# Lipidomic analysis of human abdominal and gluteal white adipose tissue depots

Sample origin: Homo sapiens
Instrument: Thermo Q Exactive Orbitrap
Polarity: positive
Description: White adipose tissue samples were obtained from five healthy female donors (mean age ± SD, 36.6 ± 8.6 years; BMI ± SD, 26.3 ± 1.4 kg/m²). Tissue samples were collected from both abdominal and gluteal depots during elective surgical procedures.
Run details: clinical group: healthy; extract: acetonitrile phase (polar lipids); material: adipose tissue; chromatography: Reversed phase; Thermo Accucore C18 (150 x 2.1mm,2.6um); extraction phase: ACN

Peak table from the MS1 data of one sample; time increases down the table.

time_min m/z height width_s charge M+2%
5.65 272.9450 1.0e5 254 - -
5.65 287.1492 9.5e4 43 - -
5.70 357.1478 6.4e5 14 - -
5.70 259.1546 6.3e5 321 - -
5.70 788.5445 5.8e5 19 1 -
5.70 362.9269 5.2e5 281 - -
5.70 670.5632 5.0e5 11 1 -
5.70 371.1634 5.0e5 11 - -
5.70 840.6576 4.7e5 11 - -
5.70 266.1732 4.3e5 13 - -
5.70 816.5740 3.5e5 24 1 -
5.70 343.1322 3.3e5 11 - -
5.70 992.7469 2.8e5 48 1 -
5.70 368.8834 2.4e5 336 - -
5.70 425.1352 2.4e5 16 - -
5.70 385.1792 2.2e5 13 - -
5.70 481.2557 2.1e5 11 - -
5.70 474.3800 1.9e5 168 - -
5.70 439.1512 1.6e5 27 - -
5.70 814.5592 1.5e5 29 - -
5.70 391.3063 1.3e5 11 - -
5.70 804.5023 1.2e5 61 - -
5.70 490.3756 1.2e5 109 - -
5.70 493.1230 1.1e5 75 - -
5.70 453.8623 9.3e4 222 - -
5.70 490.8702 8.9e4 21 - -
5.70 405.3009 8.8e4 32 - -
5.70 495.3294 8.7e4 13 - -
5.70 507.1391 7.6e4 19 - -
5.70 301.2936 7.4e4 38 - -
5.74 749.3999 2.8e5 16 1 -
5.74 659.2889 1.7e5 11 - -
5.74 688.4993 1.4e5 11 - -
5.74 300.2175 1.2e5 366 - -
5.74 311.9297 1.1e5 347 - -
5.74 410.8571 9.8e4 238 - -
5.74 285.3351 8.0e4 222 - -
5.74 408.3091 7.8e4 14 - -
5.74 268.1994 6.8e4 32 - -
5.74 655.5715 6.5e4 35 - -
5.79 774.4913 6.4e5 27 1 -
5.79 409.2723 6.2e5 16 - -
5.79 259.1909 4.1e5 11 - -
5.79 402.3584 3.6e5 16 - -
5.79 948.7205 3.0e5 48 1 -
5.79 767.3888 2.9e5 64 1 -
5.79 436.4003 2.4e5 13 - -
5.79 683.3678 1.0e5 27 - -
5.79 259.1333 8.7e4 21 - -
5.79 346.8807 7.4e4 85 - -
5.79 282.2797 7.3e4 24 - -
5.83 676.3151 6.4e5 11 - -
5.83 521.3801 1.8e5 13 - -
5.83 519.3602 1.3e5 37 - -
5.83 427.2658 1.1e5 227 - -
5.83 345.2644 6.7e4 69 - -
5.88 461.3644 5.2e5 43 2 -
5.88 342.3372 4.8e5 11 - -
5.88 904.6947 3.8e5 48 1 -
5.88 477.3157 3.7e5 11 - -
5.88 412.3064 2.7e5 16 2 -
5.88 823.6043 2.5e5 13 - -
5.88 336.3266 2.1e5 16 - -
5.88 421.3365 7.5e4 42 - -
5.92 298.3110 4.8e5 13 - -
5.92 485.3597 3.9e5 8 - -
5.92 829.6177 2.1e5 19 1 -
5.92 824.6627 1.7e5 27 1 -
5.92 392.3740 1.4e5 56 - -
5.92 330.3372 8.8e4 222 - -
5.92 427.2825 7.6e4 13 - -
5.92 726.6250 7.2e4 19 - -
5.92 461.8303 6.3e4 67 - -
5.92 500.3960 6.0e4 56 - -
5.96 397.3196 5.1e5 11 2 -
5.96 860.6685 4.6e5 46 1 -
5.96 793.6318 1.6e5 11 - -
5.96 732.3962 9.8e4 13 - -
6.01 837.6582 2.5e5 19 1 -
6.01 478.1792 2.5e5 56 1 25
6.01 463.3792 1.9e5 16 - -
6.05 816.6418 4.4e5 51 1 -
6.05 371.1019 1.2e5 64 - -
6.05 400.1822 1.0e5 238 - -
6.10 378.2987 3.8e5 11 - -
6.10 497.2592 1.2e5 32 - -
6.14 772.6160 4.9e5 43 1 -
6.14 490.3465 8.7e4 24 - -
6.19 481.2853 4.4e5 43 1 -
6.19 408.2865 8.7e4 123 - -
6.19 538.1461 8.1e4 27 - -
6.19 561.8664 8.1e4 43 - -
6.19 584.3809 7.7e4 187 - -
6.23 728.5893 4.3e5 34 1 -
6.23 935.5778 4.2e5 13 1 -
6.23 876.5751 4.0e5 11 - -
6.23 930.6224 3.4e5 13 1 -
6.23 951.5516 3.0e5 13 1 -
6.23 680.4820 6.1e4 35 - -
6.27 732.3751 1.5e5 24 1 -
6.27 279.1807 6.0e4 46 - -
6.27 281.2117 5.8e4 11 - -
6.32 684.5629 4.5e5 37 1 -
6.32 454.4630 8.3e4 29 - -
6.32 546.4375 7.0e4 40 - -
6.32 641.3973 6.8e4 126 - -
6.32 644.4945 5.6e4 21 - -
6.36 457.2725 4.5e5 53 1 -
6.36 536.3932 4.1e5 8 - -
6.36 514.4112 3.1e5 11 - -
6.36 686.5219 2.9e5 11 - -
6.36 731.3894 2.7e5 48 - -
6.36 324.3268 1.4e5 67 - -
6.36 726.4339 1.3e5 56 - -
6.41 747.3633 9.8e4 42 - -
6.41 499.3055 8.6e4 59 - -
6.41 372.0667 6.8e4 59 - -
6.45 565.4055 5.6e5 8 - -
6.45 640.5368 4.4e5 32 1 -
6.45 801.5539 4.2e5 11 - -
6.45 460.3641 2.2e5 96 - -
6.45 384.3477 1.7e5 19 - -
6.45 293.1744 6.6e4 128 - -
6.50 696.4353 6.4e5 13 1 -
6.50 741.4938 5.8e5 19 1 14
6.50 716.4023 5.4e5 27 1 -
6.50 744.4449 4.6e5 37 1 -
6.50 695.4275 4.5e5 13 - -
6.50 711.4468 4.1e5 16 - -
6.50 409.3111 4.1e5 8 - -
6.50 583.3028 2.5e5 16 - -
6.50 319.2271 2.1e5 13 - -
6.50 694.4199 1.9e5 13 - -
6.50 772.4763 1.3e5 13 - -
6.50 739.4783 1.2e5 19 - -
6.50 750.4034 1.1e5 35 - -
6.50 661.4663 7.0e4 16 - -
6.50 558.4025 6.7e4 46 - -
6.54 639.3655 5.9e5 13 1 -
6.54 571.4647 1.3e5 13 - -
6.54 386.4001 1.2e5 45 - -
6.54 656.5106 7.6e4 19 - -
6.54 287.1492 6.8e4 21 - -
6.54 865.7702 6.7e4 19 - -
6.54 369.2643 5.9e4 32 - -
6.54 838.7495 5.4e4 27 - -
6.54 391.8300 5.1e4 16 - -
6.58 774.5661 4.5e5 32 1 -
6.58 596.5109 4.5e5 35 1 -
6.58 417.3019 1.3e5 297 - -
6.58 557.4151 1.1e5 19 - -
6.58 890.7819 5.4e4 16 - -
6.63 772.5480 6.0e5 38 1 -
6.63 796.5496 8.6e4 11 - -
6.63 427.8474 5.9e4 110 - -
6.67 495.8909 1.4e5 30 - -
6.72 552.4847 3.9e5 30 1 -
6.72 818.5924 1.8e5 30 1 -
6.72 490.8706 7.8e4 179 - -
6.72 439.8170 6.2e4 35 - -
6.76 919.5470 6.2e5 8 - -
6.76 897.5645 5.5e5 8 - -
6.76 534.3206 4.1e5 11 - -
6.76 496.3645 3.3e5 11 - -
6.76 713.4711 1.8e5 8 - -
6.76 359.2055 8.5e4 230 - -
6.76 801.5856 7.8e4 56 - -
6.76 556.4222 7.6e4 35 - -
6.76 374.0638 6.7e4 150 - -
6.76 399.3479 6.1e4 51 - -
6.76 337.2358 6.0e4 22 - -
6.76 657.5871 5.8e4 72 - -
6.76 289.2744 5.8e4 110 - -
6.76 257.1907 5.6e4 80 - -
6.81 409.3112 3.3e5 11 - -
6.81 693.5064 2.5e5 11 - -
6.81 510.3288 1.8e5 35 - -
6.81 471.2884 1.3e5 48 - -
6.86 478.3904 4.1e5 59 1 -
6.86 508.4585 3.9e5 35 1 -
6.86 356.3532 2.3e5 11 - -
6.86 654.4953 1.9e5 11 - -
6.86 496.3925 7.8e4 16 - -
6.86 273.1854 7.0e4 46 - -
6.86 486.3802 6.2e4 22 - -
6.90 556.8612 1.5e5 289 - -
6.90 776.5763 8.5e4 35 - -
6.90 465.3190 6.4e4 13 - -
6.94 518.4063 1.7e5 88 - -
6.94 478.8449 7.6e4 198 - -
6.94 799.5696 7.2e4 35 - -
6.99 509.3254 6.1e5 35 - -
6.99 502.4115 2.7e5 48 1 -
6.99 612.4851 2.1e5 8 - -
6.99 517.9038 1.5e5 59 - -
6.99 369.8885 1.2e5 307 - -
6.99 308.2801 6.2e4 158 - -
7.03 327.2536 6.3e5 53 1 -
7.03 464.4321 3.4e5 38 1 -
7.03 664.4910 3.0e5 11 - -
